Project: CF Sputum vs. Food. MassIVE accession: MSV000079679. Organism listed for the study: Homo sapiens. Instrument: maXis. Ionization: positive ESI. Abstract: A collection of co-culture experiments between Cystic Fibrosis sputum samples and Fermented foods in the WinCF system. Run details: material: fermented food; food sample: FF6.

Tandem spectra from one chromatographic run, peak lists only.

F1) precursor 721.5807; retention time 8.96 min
strong (>30%): 184.073
medium (5-30%): 185.077 542.491 576.502 577.515 578.517 579.526 666.480
weak (<5%): 80.058 81.068 86.099 124.998 146.983 149.135 185.107 239.237 361.281 543.483 667.481 719.567 721.588

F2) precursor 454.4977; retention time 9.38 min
strong (>30%): 226.251 454.502
medium (5-30%): 85.051 85.105 92.912 124.084 132.117 147.078 168.035 178.039 190.059 198.224 202.218 213.163 220.185 282.309 283.317 283.695 405.324 406.331 436.487 452.503

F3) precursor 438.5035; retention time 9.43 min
strong (>30%): 438.504
medium (5-30%): 109.098 117.069 132.127 135.112 137.094 145.103 159.115 165.860 184.075 207.118 217.196 225.139 243.279 267.072 291.204 326.311 332.154 333.180 337.256 345.198 385.359

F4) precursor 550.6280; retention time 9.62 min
strong (>30%): 550.624
medium (5-30%): 79.054 111.116 126.038 137.138 163.147 165.090 165.169 235.247 241.113 251.137 270.276 286.911 311.294 345.356 353.329 380.389 388.279 411.385 509.618 534.559 548.217

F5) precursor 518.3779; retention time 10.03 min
strong (>30%): 249.065 264.266 361.194 417.255 473.313 474.319
medium (5-30%): 85.068 103.056 124.091 129.074 181.115 212.151 235.168 268.265 270.318 324.306 363.199 414.351 457.369 515.542 516.429 516.538

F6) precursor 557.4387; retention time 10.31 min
strong (>30%): 312.295 554.565 555.547 557.436
medium (5-30%): 101.078 118.082 121.089 138.057 151.094 154.083 238.257 240.252 248.205 270.281 283.266 286.269 288.286 311.290 313.298 315.235 428.316 465.357

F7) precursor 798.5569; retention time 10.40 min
strong (>30%): 184.074
medium (5-30%): 185.078 186.079 264.267 602.585 620.595 659.598 739.479 796.524 798.548
weak (<5%): 79.053 79.971 162.955 184.106 265.275 357.358 591.589 604.610 737.447 780.550 783.571 796.609

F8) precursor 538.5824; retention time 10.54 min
strong (>30%): 256.265 264.269 265.273 266.283 282.281 282.318 284.295 522.529 536.586
medium (5-30%): 85.103 91.055 97.068 205.109 226.136 261.729 267.293 380.435 480.657 493.558 494.470 494.529 535.409

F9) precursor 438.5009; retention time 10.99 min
strong (>30%): 438.501
medium (5-30%): 64.919 86.098 95.086 101.074 109.099 110.108 126.071 130.164 131.064 143.146 214.216 228.242 242.284 255.091 256.257 264.272 273.184 389.297 395.341 401.356 436.318

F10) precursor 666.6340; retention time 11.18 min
strong (>30%): 264.268
medium (5-30%): 115.105 129.064 133.090 135.116 199.165 252.271 265.216 265.274 266.276 283.193 294.217 301.296 311.306 413.263 482.545 495.263 624.473 624.559 630.629 663.562 663.625

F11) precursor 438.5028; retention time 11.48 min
strong (>30%): 438.502
medium (5-30%): 93.073 95.088 124.091 134.073 144.001 147.116 159.009 159.077 162.989 168.148 175.151 179.197 214.229 215.261 230.249 251.201 396.408 398.228 423.394 436.272 436.323

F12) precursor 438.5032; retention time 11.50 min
strong (>30%): 438.502
medium (5-30%): 99.077 100.960 101.070 106.062 109.080 111.118 123.116 130.166 137.134 154.038 169.153 187.024 271.111 280.197 298.181 301.155 345.238 348.251 354.152 421.421 423.424
